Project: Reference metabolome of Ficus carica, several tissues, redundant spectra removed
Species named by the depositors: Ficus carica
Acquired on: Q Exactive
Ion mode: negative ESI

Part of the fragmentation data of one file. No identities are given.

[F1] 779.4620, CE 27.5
96.9601|79
265.1477|100
266.1505|7
607.2566|8

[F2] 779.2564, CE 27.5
96.9601|22
172.0012|5
265.1475|34
460.1890|5
475.2127|6
513.2291|7
531.2397|14
575.2296|16
607.2558|100
608.2589|21

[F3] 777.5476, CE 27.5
61.9883|100

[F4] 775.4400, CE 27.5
61.9882|79
66.9221|45
130.0125|45
277.2171|100

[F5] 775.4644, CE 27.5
96.9602|100

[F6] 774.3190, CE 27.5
59.0138|5
123.0327|6
138.0561|100
139.0595|4

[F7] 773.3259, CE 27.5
78.9590|6
96.9601|100

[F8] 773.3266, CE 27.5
78.9590|5
96.9601|100

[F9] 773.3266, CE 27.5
78.9590|5
96.9601|100

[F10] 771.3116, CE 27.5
99.9259|10
116.9287|100
117.0194|5
117.9288|6

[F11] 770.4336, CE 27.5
61.9883|100

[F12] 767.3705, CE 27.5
60.9931|19
88.9881|100
89.0245|11
